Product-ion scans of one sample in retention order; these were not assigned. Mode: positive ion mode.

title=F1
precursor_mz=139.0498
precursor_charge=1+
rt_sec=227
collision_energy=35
No.	ProductMz	intensity
1	63.8900	14
2	65.0061	20
3	95.0860	25
4	122.0965	48
5	139.0500	100
//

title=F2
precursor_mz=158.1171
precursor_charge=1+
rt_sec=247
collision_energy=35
No.	ProductMz	intensity
1	158.0899	1
2	158.1173	100
//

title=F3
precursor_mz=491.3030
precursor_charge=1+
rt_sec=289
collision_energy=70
No.	ProductMz	intensity
1	74.0969	32
2	114.0891	7
3	140.0679	100
//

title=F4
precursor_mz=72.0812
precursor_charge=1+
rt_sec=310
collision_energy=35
No.	ProductMz	intensity
1	56.0501	2
2	57.0579	25
3	72.0813	100
//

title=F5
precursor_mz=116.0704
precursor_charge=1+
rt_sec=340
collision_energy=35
No.	ProductMz	intensity
1	70.0657	100
2	116.0706	30
//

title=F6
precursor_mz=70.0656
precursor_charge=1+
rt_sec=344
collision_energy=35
No.	ProductMz	intensity
1	68.0500	2
2	70.0656	100
//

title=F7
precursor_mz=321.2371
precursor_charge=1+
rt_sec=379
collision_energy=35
No.	ProductMz	intensity
1	101.0598	5
2	160.1329	100
//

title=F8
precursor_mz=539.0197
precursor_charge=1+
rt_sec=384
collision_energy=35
No.	ProductMz	intensity
1	163.9775	100
//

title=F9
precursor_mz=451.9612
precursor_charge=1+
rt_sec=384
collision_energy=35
No.	ProductMz	intensity
1	201.9333	100
//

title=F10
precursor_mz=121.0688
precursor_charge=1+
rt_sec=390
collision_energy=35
No.	ProductMz	intensity
1	70.4254	40
2	81.0703	100
3	87.0916	41
4	88.4428	44
//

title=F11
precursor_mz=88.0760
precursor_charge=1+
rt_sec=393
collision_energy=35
No.	ProductMz	intensity
1	63.0576	4
2	63.0778	4
3	70.0657	4
4	72.0813	100
//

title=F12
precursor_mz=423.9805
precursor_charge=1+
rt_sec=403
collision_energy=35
No.	ProductMz	intensity
1	156.8851	100
//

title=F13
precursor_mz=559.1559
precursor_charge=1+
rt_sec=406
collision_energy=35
No.	ProductMz	intensity
1	212.0947	100
//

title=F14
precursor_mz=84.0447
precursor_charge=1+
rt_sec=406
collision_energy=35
No.	ProductMz	intensity
1	56.0502	6
2	84.0448	100
//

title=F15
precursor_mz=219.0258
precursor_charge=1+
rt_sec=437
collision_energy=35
No.	ProductMz	intensity
1	66.0624	65
2	73.9136	61
3	124.8823	72
4	148.0605	100
5	151.8052	62
6	203.1432	85
//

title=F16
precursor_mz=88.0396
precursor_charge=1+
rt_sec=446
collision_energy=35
No.	ProductMz	intensity
1	70.0655	11
2	72.0813	100
3	79.9294	4
4	86.1155	4
//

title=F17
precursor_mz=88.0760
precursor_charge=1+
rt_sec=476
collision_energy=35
No.	ProductMz	intensity
1	52.8736	5
2	55.5125	4
3	69.8067	4
4	70.0656	8
5	71.9221	5
6	72.0813	100
//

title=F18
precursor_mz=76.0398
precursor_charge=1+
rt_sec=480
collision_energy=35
No.	ProductMz	intensity
1	50.1140	47
2	76.0397	100
//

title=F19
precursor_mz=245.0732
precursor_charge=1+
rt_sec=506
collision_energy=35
No.	ProductMz	intensity
1	70.0658	54
2	75.0840	64
3	84.0474	58
4	111.9275	74
5	245.0733	100
//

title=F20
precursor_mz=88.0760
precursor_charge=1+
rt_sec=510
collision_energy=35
No.	ProductMz	intensity
1	50.8923	4
2	52.6965	4
3	55.2212	5
4	58.9916	5
5	71.4239	5
6	72.0813	100
//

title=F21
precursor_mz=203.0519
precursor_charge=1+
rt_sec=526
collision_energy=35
No.	ProductMz	intensity
1	63.4579	6
2	83.6240	7
3	88.3595	7
4	114.3909	6
5	115.1666	7
6	138.8737	8
7	203.0522	100
//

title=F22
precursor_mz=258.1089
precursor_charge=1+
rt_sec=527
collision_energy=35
No.	ProductMz	intensity
1	104.1071	100
2	124.9998	21
3	184.0732	16
//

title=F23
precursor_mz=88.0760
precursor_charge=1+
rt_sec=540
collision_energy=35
No.	ProductMz	intensity
1	50.3567	4
2	51.2625	3
3	55.7300	4
4	57.8232	4
5	60.2815	4
6	70.0659	4
7	72.0813	100
8	79.0189	4
//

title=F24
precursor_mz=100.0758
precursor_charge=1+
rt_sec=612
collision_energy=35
No.	ProductMz	intensity
1	70.0087	4
2	83.0225	3
3	83.0860	14
4	100.0760	100
//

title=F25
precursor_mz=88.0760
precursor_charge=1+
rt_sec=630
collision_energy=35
No.	ProductMz	intensity
1	53.9629	1
2	63.0188	1
3	70.0657	29
4	88.0760	100
//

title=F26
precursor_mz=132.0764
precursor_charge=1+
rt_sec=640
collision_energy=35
No.	ProductMz	intensity
1	86.0971	14
2	90.0553	100
3	91.0548	20
4	105.0240	14
5	132.0768	54
//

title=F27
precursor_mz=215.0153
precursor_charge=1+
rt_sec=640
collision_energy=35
No.	ProductMz	intensity
1	66.9813	13
2	68.9411	12
3	77.0898	12
4	77.1096	15
5	82.0932	17
6	86.8822	12
7	95.0214	14
8	111.9969	12
9	204.0096	14
10	215.0158	100
//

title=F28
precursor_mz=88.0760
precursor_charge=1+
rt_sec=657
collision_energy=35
No.	ProductMz	intensity
1	50.9671	1
2	70.0657	27
3	75.0402	1
4	88.0760	100
//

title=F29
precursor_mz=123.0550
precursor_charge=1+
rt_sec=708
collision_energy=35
No.	ProductMz	intensity
1	81.0704	11
2	123.0552	100
//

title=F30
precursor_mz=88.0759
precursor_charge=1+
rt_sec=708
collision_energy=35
No.	ProductMz	intensity
1	54.3786	5
2	60.4799	5
3	65.3869	5
4	69.7868	5
5	72.0813	100
//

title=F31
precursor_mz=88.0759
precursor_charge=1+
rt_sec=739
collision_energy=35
No.	ProductMz	intensity
1	70.0656	26
2	83.9990	1
3	88.0760	100
//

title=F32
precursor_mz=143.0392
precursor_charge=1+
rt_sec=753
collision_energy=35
No.	ProductMz	intensity
1	74.8856	4
2	97.0078	16
3	102.0126	5
4	106.9297	4
5	120.0236	100
6	143.0393	61
//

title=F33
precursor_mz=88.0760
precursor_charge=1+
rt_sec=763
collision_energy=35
No.	ProductMz	intensity
1	56.9672	1
2	70.0657	24
3	88.0760	100
//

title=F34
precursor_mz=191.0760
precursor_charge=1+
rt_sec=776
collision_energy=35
No.	ProductMz	intensity
1	66.9785	1
2	84.0812	14
3	89.8986	1
4	96.8878	1
5	106.0701	1
6	128.0706	1
7	130.0862	6
8	157.1205	1
9	163.0584	1
10	186.8639	1
11	191.0763	100
//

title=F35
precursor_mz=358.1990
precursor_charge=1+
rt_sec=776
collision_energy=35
No.	ProductMz	intensity
1	212.0946	100
//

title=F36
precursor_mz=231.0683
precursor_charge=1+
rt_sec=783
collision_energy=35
No.	ProductMz	intensity
1	62.9823	100
2	70.8876	3
3	191.0764	49
4	231.0690	6
//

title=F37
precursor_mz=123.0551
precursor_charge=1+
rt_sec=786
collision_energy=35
No.	ProductMz	intensity
1	81.0705	32
2	95.0858	24
3	114.0019	14
4	123.0552	100
//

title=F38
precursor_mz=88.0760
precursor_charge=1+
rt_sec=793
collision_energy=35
No.	ProductMz	intensity
1	70.0657	27
2	88.0760	100
//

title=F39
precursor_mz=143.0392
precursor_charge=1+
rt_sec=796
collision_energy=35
No.	ProductMz	intensity
1	61.8942	3
2	63.9414	3
3	72.0268	4
4	77.9966	3
5	78.9972	4
6	97.0079	16
7	102.0131	4
8	120.0237	100
9	143.0395	68
//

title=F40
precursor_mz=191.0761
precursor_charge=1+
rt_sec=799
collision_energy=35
No.	ProductMz	intensity
1	59.9313	3
2	84.0811	11
3	130.0863	7
4	191.0762	100
//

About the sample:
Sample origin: Mus musculus
Instrument: Thermo Q Exactive Orbitrap
Material: placenta
Method: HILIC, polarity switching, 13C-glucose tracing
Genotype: Akita (diabetic dam)
Sample: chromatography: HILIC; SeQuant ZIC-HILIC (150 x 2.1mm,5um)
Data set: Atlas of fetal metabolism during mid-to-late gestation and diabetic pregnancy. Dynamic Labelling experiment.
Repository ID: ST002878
